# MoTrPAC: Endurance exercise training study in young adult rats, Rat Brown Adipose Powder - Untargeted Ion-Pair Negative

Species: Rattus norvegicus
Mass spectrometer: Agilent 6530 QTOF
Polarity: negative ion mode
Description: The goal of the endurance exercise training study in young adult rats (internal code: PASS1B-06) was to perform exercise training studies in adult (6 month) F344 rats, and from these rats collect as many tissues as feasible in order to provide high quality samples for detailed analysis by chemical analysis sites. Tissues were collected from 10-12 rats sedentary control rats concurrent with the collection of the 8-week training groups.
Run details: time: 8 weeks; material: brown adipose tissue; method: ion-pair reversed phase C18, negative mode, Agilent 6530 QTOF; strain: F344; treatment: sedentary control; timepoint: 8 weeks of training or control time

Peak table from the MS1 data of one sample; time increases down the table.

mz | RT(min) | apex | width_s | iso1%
299.159 | 7.63 | 3.1e3 | 15 | -
318.976 | 7.63 | 2.8e3 | 33 | -
580.986 | 7.65 | 5.1e3 | 16 | -
440.966 | 7.65 | 5.0e3 | 14 | 32
456.995 | 7.65 | 4.9e3 | 15 | -
115.921 | 7.65 | 4.6e3 | 17 | -
382.012 | 7.65 | 3.2e3 | 13 | -
199.023 | 7.65 | 2.5e3 | 6 | -
472.146 | 7.65 | 2.4e3 | 14 | -
589.978 | 7.65 | 2.3e3 | 12 | -
680.961 | 7.65 | 2.2e3 | 13 | -
292.989 | 7.65 | 2.2e3 | 5 | -
343.029 | 7.65 | 2.0e3 | 16 | -
132.924 | 7.66 | 1.0e4 | 16 | -
480.986 | 7.66 | 7.7e3 | 13 | 22
469.028 | 7.66 | 4.5e3 | 13 | -
378.187 | 7.66 | 3.9e3 | 12 | -
215.921 | 7.66 | 3.1e3 | 13 | -
536.175 | 7.66 | 3.0e3 | 13 | -
483.961 | 7.66 | 2.4e3 | 8 | -
343.033 | 7.66 | 2.3e3 | 10 | -
446.963 | 7.66 | 2.3e3 | 10 | -
185.043 | 7.66 | 2.1e3 | 15 | -
261.029 | 7.66 | 2.0e3 | 15 | -
398.982 | 7.68 | 9.7e3 | 15 | 16
143.992 | 7.68 | 7.9e3 | 15 | -
316.979 | 7.68 | 6.2e3 | 16 | -
306.050 | 7.68 | 4.5e3 | 8 | -
454.174 | 7.68 | 4.5e3 | 13 | 36
598.958 | 7.68 | 3.8e3 | 14 | -
511.017 | 7.68 | 3.7e3 | 26 | -
223.020 | 7.68 | 3.7e3 | 14 | -
392.966 | 7.68 | 3.6e3 | 34 | -
465.988 | 7.68 | 3.2e3 | 11 | -
464.988 | 7.68 | 3.0e3 | 11 | -
334.978 | 7.68 | 2.9e3 | 32 | -
545.014 | 7.68 | 2.9e3 | 29 | -
258.991 | 7.68 | 2.7e3 | 13 | -
319.956 | 7.68 | 2.5e3 | 16 | -
501.961 | 7.68 | 2.1e3 | 15 | -
387.026 | 7.70 | 9.3e3 | 15 | -
296.185 | 7.70 | 7.3e3 | 14 | 13
219.978 | 7.70 | 6.3e3 | 25 | -
372.171 | 7.70 | 5.8e3 | 15 | 28
587.004 | 7.70 | 5.6e3 | 14 | 24
522.968 | 7.70 | 4.2e3 | 14 | 43
507.977 | 7.70 | 3.6e3 | 15 | -
562.986 | 7.70 | 3.2e3 | 11 | -
558.959 | 7.70 | 2.5e3 | 13 | -
518.953 | 7.70 | 2.5e3 | 9 | -
390.001 | 7.70 | 2.5e3 | 15 | -
459.245 | 7.70 | 2.4e3 | 6 | -
538.997 | 7.70 | 2.4e3 | 28 | -
564.986 | 7.70 | 2.1e3 | 9 | -
352.947 | 7.70 | 2.1e3 | 17 | -
305.024 | 7.71 | 9.2e3 | 15 | -
498.984 | 7.71 | 7.6e3 | 15 | -
482.989 | 7.71 | 4.8e3 | 7 | -
516.956 | 7.71 | 4.8e3 | 15 | -
416.982 | 7.71 | 4.7e3 | 16 | -
390.144 | 7.71 | 4.6e3 | 16 | -
176.989 | 7.71 | 4.4e3 | 13 | -
540.973 | 7.71 | 4.3e3 | 11 | -
347.012 | 7.71 | 4.1e3 | 14 | -
117.929 | 7.71 | 2.6e3 | 31 | -
662.991 | 7.71 | 2.5e3 | 12 | -
457.149 | 7.71 | 2.2e3 | 14 | -
554.147 | 7.71 | 2.1e3 | 11 | -
460.190 | 7.71 | 2.1e3 | 11 | -
476.140 | 7.71 | 2.0e3 | 12 | -
622.974 | 7.73 | 3.4e3 | 26 | -
407.018 | 7.73 | 3.0e3 | 8 | -
604.971 | 7.73 | 2.9e3 | 11 | -
546.990 | 7.73 | 2.9e3 | 27 | -
382.986 | 7.73 | 2.6e3 | 16 | -
628.992 | 7.73 | 2.4e3 | 12 | -
483.965 | 7.73 | 2.3e3 | 7 | -
464.016 | 7.73 | 2.1e3 | 17 | -
520.987 | 7.73 | 2.1e3 | 11 | -
489.024 | 7.73 | 2.1e3 | 9 | -
669.004 | 7.73 | 2.0e3 | 10 | -
425.973 | 7.75 | 4.8e3 | 16 | -
383.984 | 7.75 | 3.6e3 | 17 | -
363.006 | 7.75 | 3.4e3 | 10 | -
438.993 | 7.76 | 3.1e3 | 5 | -
343.970 | 7.76 | 2.9e3 | 15 | -
445.006 | 7.76 | 2.7e3 | 6 | -
364.962 | 7.76 | 2.1e3 | 19 | -
358.946 | 7.78 | 5.6e3 | 6 | -
282.958 | 7.78 | 4.5e3 | 18 | -
343.999 | 7.78 | 3.8e3 | 6 | -
512.969 | 7.78 | 3.0e3 | 8 | -
361.919 | 7.78 | 2.4e3 | 10 | -
594.973 | 7.78 | 2.2e3 | 5 | -
259.022 | 7.80 | 7.2e3 | 7 | -
200.955 | 7.80 | 5.9e3 | 7 | -
429.016 | 7.80 | 3.0e3 | 21 | -
285.933 | 7.80 | 2.8e3 | 6 | -
353.076 | 7.80 | 2.6e3 | 25 | -
451.002 | 7.80 | 2.5e3 | 6 | -
96.970 | 7.81 | 1.0e4 | 8 | -
168.991 | 7.81 | 7.9e3 | 7 | -
276.942 | 7.81 | 6.3e3 | 9 | -
445.949 | 7.81 | 3.0e3 | 7 | -
348.963 | 7.81 | 2.6e3 | 7 | -
288.906 | 7.81 | 2.0e3 | 5 | -
360.971 | 7.83 | 9.2e3 | 6 | -
253.968 | 7.83 | 6.1e3 | 7 | -
279.916 | 7.83 | 2.7e3 | 16 | -
326.981 | 7.83 | 2.3e3 | 7 | -
250.994 | 7.83 | 2.2e3 | 9 | -
338.989 | 7.85 | 5.9e3 | 6 | -
222.953 | 7.85 | 2.3e3 | 15 | -
82.954 | 7.86 | 5.8e3 | 4 | -
268.917 | 7.86 | 2.6e3 | 9 | -
84.952 | 7.86 | 2.2e3 | 5 | -
511.038 | 7.88 | 4.7e3 | 5 | 25
599.986 | 7.88 | 4.5e3 | 6 | -
861.025 | 7.88 | 4.3e3 | 6 | 32
583.058 | 7.88 | 3.0e3 | 6 | 43
706.991 | 7.88 | 2.1e3 | 6 | -
523.948 | 7.88 | 2.1e3 | 6 | -
754.025 | 7.90 | 8.1e3 | 6 | 29
839.041 | 7.90 | 7.8e3 | 5 | 22
427.014 | 7.90 | 7.4e3 | 7 | 23
429.989 | 7.90 | 7.2e3 | 6 | -
423.970 | 7.90 | 7.0e3 | 7 | 18
503.000 | 7.90 | 5.5e3 | 7 | 24
1009.046 | 7.90 | 3.8e3 | 5 | -
438.971 | 7.90 | 3.6e3 | 7 | -
1031.025 | 7.90 | 3.1e3 | 6 | -
1185.059 | 7.90 | 3.1e3 | 4 | 41
509.016 | 7.90 | 2.9e3 | 6 | -
524.980 | 7.90 | 2.9e3 | 7 | -
1163.077 | 7.90 | 2.9e3 | 4 | 39
481.017 | 7.90 | 2.8e3 | 6 | -
280.023 | 7.90 | 2.6e3 | 7 | -
691.029 | 7.90 | 2.5e3 | 5 | -
685.011 | 7.90 | 2.4e3 | 7 | -
441.945 | 7.90 | 2.3e3 | 7 | -
1015.064 | 7.91 | 6.9e3 | 5 | 38
486.966 | 7.91 | 5.5e3 | 6 | -
748.007 | 7.91 | 4.2e3 | 6 | 32
386.024 | 7.91 | 4.1e3 | 7 | -
505.976 | 7.91 | 3.2e3 | 7 | -
302.004 | 7.91 | 3.1e3 | 6 | -
527.962 | 7.91 | 2.3e3 | 5 | -
768.971 | 7.91 | 2.3e3 | 4 | -
511.992 | 7.91 | 2.2e3 | 5 | -
483.991 | 7.91 | 2.1e3 | 6 | -
492.984 | 7.93 | 7.4e3 | 7 | 16
577.962 | 7.95 | 2.6e3 | 8 | -
832.009 | 8.01 | 9.4e3 | 4 | -
733.031 | 8.01 | 5.8e3 | 6 | -
517.001 | 8.01 | 3.2e3 | 9 | -
525.951 | 8.01 | 2.8e3 | 5 | -
532.008 | 8.03 | 5.0e3 | 14 | 16
460.021 | 8.06 | 5.3e3 | 4 | -
763.059 | 8.06 | 2.9e3 | 3 | -
911.029 | 8.08 | 2.5e3 | 6 | -
547.975 | 8.08 | 2.1e3 | 7 | -
243.028 | 8.10 | 2.2e3 | 6 | -
214.181 | 8.13 | 4.4e3 | 27 | -
161.914 | 8.18 | 4.5e3 | 16 | -
381.009 | 8.21 | 3.2e3 | 27 | 24
326.194 | 8.21 | 2.0e3 | 27 | -
306.052 | 8.25 | 2.2e3 | 6 | -
234.976 | 8.26 | 2.4e3 | 18 | -
222.952 | 8.28 | 3.4e3 | 24 | -
301.980 | 8.30 | 2.3e3 | 27 | -
217.003 | 8.31 | 7.7e3 | 27 | -
383.984 | 8.31 | 2.6e3 | 27 | 17
219.978 | 8.33 | 4.5e3 | 27 | -
134.048 | 8.33 | 2.5e3 | 4 | -
299.006 | 8.35 | 4.0e3 | 27 | 21
243.900 | 8.35 | 3.3e3 | 20 | -
658.261 | 8.35 | 2.0e3 | 10 | 40
434.072 | 8.36 | 8.7e3 | 6 | 21
358.198 | 8.36 | 2.5e3 | 11 | 17
225.926 | 8.38 | 5.2e3 | 24 | -
143.992 | 8.38 | 3.5e3 | 27 | -
291.139 | 8.38 | 2.3e3 | 5 | -
141.017 | 8.40 | 3.1e3 | 27 | -
401.898 | 8.40 | 2.5e3 | 12 | -
420.042 | 8.45 | 7.3e3 | 5 | -
671.136 | 8.45 | 3.6e3 | 4 | -
417.068 | 8.45 | 2.6e3 | 4 | -
505.016 | 8.45 | 2.1e3 | 4 | -
211.001 | 8.46 | 6.7e3 | 11 | -
669.122 | 8.46 | 5.2e3 | 5 | -
273.997 | 8.46 | 4.8e3 | 5 | -
321.049 | 8.48 | 3.2e3 | 5 | -
1029.189 | 8.50 | 7.0e3 | 4 | 41
1049.157 | 8.50 | 4.0e3 | 3 | -
1051.171 | 8.50 | 3.9e3 | 3 | -
668.115 | 8.50 | 3.0e3 | 6 | -
504.045 | 8.51 | 8.1e3 | 10 | -
509.995 | 8.51 | 5.8e3 | 12 | -
450.041 | 8.51 | 5.5e3 | 12 | 24
526.028 | 8.51 | 3.8e3 | 10 | -
464.974 | 8.51 | 3.0e3 | 9 | -
731.079 | 8.51 | 2.9e3 | 7 | -
1062.666 | 8.53 | 7.2e3 | 7 | 24
791.087 | 8.53 | 6.9e3 | 9 | 31
707.136 | 8.53 | 6.7e3 | 6 | -
1073.154 | 8.53 | 5.3e3 | 8 | 84
59.959 | 8.53 | 5.2e3 | 5 | -
1096.102 | 8.53 | 4.8e3 | 8 | 45
360.073 | 8.53 | 3.9e3 | 7 | -
1077.183 | 8.53 | 3.7e3 | 8 | -
1081.139 | 8.53 | 3.4e3 | 7 | 43
1054.197 | 8.53 | 3.4e3 | 6 | -
1100.117 | 8.53 | 3.3e3 | 9 | -
888.633 | 8.53 | 3.1e3 | 7 | 91
1162.089 | 8.53 | 2.5e3 | 10 | -
463.993 | 8.53 | 2.2e3 | 10 | -
1084.649 | 8.53 | 2.1e3 | 8 | -
794.060 | 8.55 | 8.9e3 | 11 | -
793.045 | 8.55 | 8.5e3 | 7 | -
78.960 | 8.55 | 8.2e3 | 8 | -
368.038 | 8.55 | 7.3e3 | 10 | -
459.196 | 8.55 | 5.4e3 | 5 | -
461.997 | 8.55 | 5.3e3 | 9 | -
443.986 | 8.55 | 5.0e3 | 8 | -
1070.148 | 8.55 | 4.4e3 | 6 | 80
1059.156 | 8.55 | 4.3e3 | 5 | 96
885.625 | 8.55 | 3.9e3 | 7 | 62
63.455 | 8.55 | 3.7e3 | 5 | -
1140.106 | 8.55 | 3.6e3 | 7 | 55
672.124 | 8.55 | 3.5e3 | 7 | -
88.041 | 8.55 | 3.4e3 | 5 | -
146.083 | 8.55 | 3.3e3 | 8 | -
896.617 | 8.55 | 3.2e3 | 7 | 74
663.134 | 8.55 | 3.1e3 | 5 | -
956.193 | 8.55 | 3.1e3 | 5 | -
61.697 | 8.55 | 3.1e3 | 5 | -
666.108 | 8.55 | 3.1e3 | 6 | 32
899.623 | 8.55 | 3.0e3 | 7 | 83
61.617 | 8.55 | 2.8e3 | 5 | -
59.880 | 8.55 | 2.4e3 | 4 | -
63.293 | 8.55 | 2.4e3 | 6 | -
61.063 | 8.55 | 2.4e3 | 5 | -
61.776 | 8.55 | 2.3e3 | 4 | -
1160.139 | 8.55 | 2.3e3 | 8 | 49
60.117 | 8.55 | 2.2e3 | 5 | -
60.038 | 8.55 | 2.2e3 | 4 | -
530.959 | 8.55 | 2.1e3 | 14 | -
950.174 | 8.55 | 2.1e3 | 6 | -
300.106 | 8.56 | 8.4e3 | 8 | -
737.084 | 8.56 | 4.2e3 | 10 | 33
96.970 | 8.56 | 3.9e3 | 8 | -
815.027 | 8.56 | 3.8e3 | 10 | -
316.074 | 8.56 | 2.9e3 | 7 | -
376.092 | 8.56 | 2.8e3 | 7 | -
505.047 | 8.56 | 2.4e3 | 9 | -
379.066 | 8.56 | 2.4e3 | 5 | -
325.107 | 8.58 | 9.2e3 | 5 | -
1169.123 | 8.58 | 5.7e3 | 11 | 44
816.041 | 8.58 | 3.7e3 | 8 | 30
529.003 | 8.58 | 3.0e3 | 13 | -
382.109 | 8.58 | 2.5e3 | 7 | -
274.023 | 8.58 | 2.4e3 | 7 | -
385.084 | 8.58 | 2.0e3 | 8 | -
438.127 | 8.60 | 9.4e3 | 6 | -
510.062 | 8.60 | 8.0e3 | 9 | 20
722.194 | 8.60 | 7.3e3 | 5 | 37
709.116 | 8.60 | 5.8e3 | 6 | 27
1163.103 | 8.60 | 4.7e3 | 12 | 46
507.020 | 8.60 | 4.6e3 | 11 | 18
813.072 | 8.60 | 4.0e3 | 11 | 35
375.132 | 8.60 | 3.7e3 | 5 | -
255.089 | 8.60 | 3.5e3 | 4 | -
795.063 | 8.60 | 3.0e3 | 11 | 36
608.028 | 8.60 | 2.1e3 | 9 | -
513.036 | 8.61 | 6.3e3 | 12 | 28
885.056 | 8.61 | 5.4e3 | 8 | 29
879.039 | 8.61 | 3.4e3 | 9 | 41
532.043 | 8.61 | 2.6e3 | 11 | -
453.016 | 8.61 | 2.3e3 | 12 | -
970.033 | 8.61 | 2.0e3 | 10 | 51
656.175 | 8.63 | 7.9e3 | 5 | 31
1011.310 | 8.65 | 2.7e3 | 9 | 61
535.019 | 8.65 | 2.4e3 | 14 | -
391.116 | 8.65 | 2.1e3 | 5 | -
394.090 | 8.66 | 8.1e3 | 6 | 20
130.944 | 8.66 | 3.8e3 | 31 | -
678.158 | 8.66 | 2.6e3 | 5 | -
594.973 | 8.66 | 2.4e3 | 12 | -
517.014 | 8.66 | 2.1e3 | 14 | -
600.988 | 8.68 | 4.3e3 | 18 | -
855.225 | 8.68 | 2.8e3 | 6 | 38
420.145 | 8.68 | 2.6e3 | 5 | -
685.966 | 8.69 | 2.7e3 | 21 | 26
116.929 | 8.69 | 2.5e3 | 36 | -
301.981 | 8.69 | 2.1e3 | 23 | -
217.003 | 8.71 | 6.2e3 | 27 | -
299.006 | 8.71 | 2.9e3 | 27 | -
161.914 | 8.79 | 4.4e3 | 25 | -
330.061 | 8.79 | 2.1e3 | 6 | -
219.978 | 8.81 | 3.4e3 | 26 | -
222.952 | 8.84 | 2.3e3 | 23 | -
59.015 | 8.86 | 3.7e3 | 33 | -
381.009 | 8.86 | 3.2e3 | 23 | -
383.984 | 8.86 | 2.3e3 | 20 | -
476.093 | 8.88 | 3.4e3 | 6 | -
326.194 | 8.88 | 2.5e3 | 23 | -
231.944 | 8.88 | 2.4e3 | 16 | -
280.159 | 8.89 | 3.0e3 | 23 | -
243.900 | 8.89 | 2.3e3 | 17 | -
225.927 | 8.91 | 4.9e3 | 20 | -
486.877 | 8.93 | 2.3e3 | 17 | -
143.992 | 8.94 | 3.6e3 | 23 | -
141.017 | 8.98 | 3.7e3 | 23 | -
245.034 | 8.98 | 2.1e3 | 11 | -
328.046 | 8.99 | 7.6e3 | 5 | 19
401.898 | 8.99 | 2.4e3 | 18 | -
604.172 | 8.99 | 2.2e3 | 4 | -
87.046 | 9.01 | 2.4e3 | 8 | -
980.188 | 9.03 | 6.3e3 | 11 | 40
734.068 | 9.03 | 3.7e3 | 12 | -
1002.172 | 9.03 | 2.5e3 | 12 | -
762.068 | 9.03 | 2.5e3 | 12 | -
940.200 | 9.04 | 3.0e3 | 6 | 65
657.108 | 9.04 | 3.0e3 | 12 | 37
671.075 | 9.04 | 2.5e3 | 11 | -
733.051 | 9.04 | 2.1e3 | 11 | -
667.064 | 9.06 | 6.8e3 | 9 | 36
844.360 | 9.06 | 3.6e3 | 7 | 41
928.212 | 9.06 | 2.5e3 | 4 | 58
939.204 | 9.06 | 2.3e3 | 8 | -
740.086 | 9.08 | 3.8e3 | 13 | -
305.069 | 9.08 | 3.3e3 | 6 | 38
652.171 | 9.08 | 3.0e3 | 7 | 34
731.101 | 9.08 | 2.2e3 | 13 | -
306.076 | 9.08 | 2.2e3 | 5 | -
802.313 | 9.08 | 2.0e3 | 8 | -
656.111 | 9.09 | 5.6e3 | 11 | -
661.127 | 9.11 | 8.0e3 | 6 | -
773.198 | 9.11 | 3.4e3 | 6 | 24
1194.784 | 9.11 | 3.0e3 | 5 | 89
1166.273 | 9.13 | 8.9e3 | 6 | 57
1188.256 | 9.13 | 7.3e3 | 5 | 43
1007.239 | 9.13 | 5.5e3 | 5 | 43
1029.221 | 9.13 | 3.0e3 | 4 | 52
677.090 | 9.13 | 2.5e3 | 12 | 39
756.052 | 9.13 | 2.4e3 | 13 | 49
576.105 | 9.14 | 8.9e3 | 7 | 24
641.154 | 9.14 | 3.3e3 | 5 | -
217.962 | 9.14 | 2.3e3 | 8 | -
485.102 | 9.16 | 3.4e3 | 6 | -
598.087 | 9.16 | 2.2e3 | 8 | -
279.010 | 9.18 | 5.2e3 | 6 | -
342.005 | 9.18 | 4.1e3 | 5 | -
397.036 | 9.18 | 3.7e3 | 4 | -
272.994 | 9.18 | 3.4e3 | 5 | -
223.979 | 9.18 | 2.9e3 | 7 | -
1038.021 | 9.18 | 2.9e3 | 6 | -
214.987 | 9.18 | 2.7e3 | 7 | -
391.019 | 9.18 | 2.3e3 | 4 | -
300.990 | 9.18 | 2.0e3 | 4 | -
338.067 | 9.19 | 3.4e3 | 6 | -
201.997 | 9.19 | 3.4e3 | 7 | -
354.061 | 9.21 | 2.6e3 | 5 | -
304.061 | 9.23 | 5.8e3 | 6 | -
844.162 | 9.23 | 5.4e3 | 7 | 33
866.146 | 9.23 | 2.4e3 | 7 | 31
822.181 | 9.24 | 7.5e3 | 6 | 27
536.068 | 9.24 | 5.7e3 | 5 | 25
557.094 | 9.24 | 3.3e3 | 6 | -
564.065 | 9.24 | 2.9e3 | 6 | -
443.046 | 9.24 | 2.7e3 | 5 | -
1055.197 | 9.24 | 2.3e3 | 5 | 43
78.960 | 9.26 | 4.9e3 | 6 | -
421.064 | 9.26 | 4.7e3 | 5 | -
210.029 | 9.26 | 3.2e3 | 6 | -
718.149 | 9.26 | 2.6e3 | 6 | -
421.028 | 9.28 | 2.6e3 | 6 | -
824.180 | 9.29 | 2.5e3 | 8 | -
219.978 | 9.29 | 2.3e3 | 7 | -
846.158 | 9.31 | 4.3e3 | 5 | 42
130.944 | 9.31 | 2.7e3 | 12 | -
161.914 | 9.31 | 2.1e3 | 17 | -
635.123 | 9.33 | 6.9e3 | 6 | 26
783.095 | 9.33 | 4.2e3 | 5 | 31
720.100 | 9.33 | 3.9e3 | 5 | -
805.078 | 9.33 | 3.0e3 | 5 | 30
714.087 | 9.33 | 2.6e3 | 4 | -
322.045 | 9.33 | 2.1e3 | 7 | -
689.048 | 9.34 | 6.2e3 | 5 | 22
626.052 | 9.34 | 5.7e3 | 5 | 20
1170.123 | 9.36 | 7.7e3 | 5 | 35
1192.106 | 9.36 | 5.6e3 | 4 | 43
1175.070 | 9.36 | 5.1e3 | 5 | 30
1179.197 | 9.36 | 5.0e3 | 4 | 46
756.986 | 9.36 | 4.3e3 | 5 | -
665.099 | 9.36 | 2.6e3 | 5 | -
841.963 | 9.36 | 2.4e3 | 4 | -
663.015 | 9.36 | 2.1e3 | 7 | -
622.069 | 9.38 | 7.0e3 | 5 | 25
665.991 | 9.38 | 3.6e3 | 6 | -
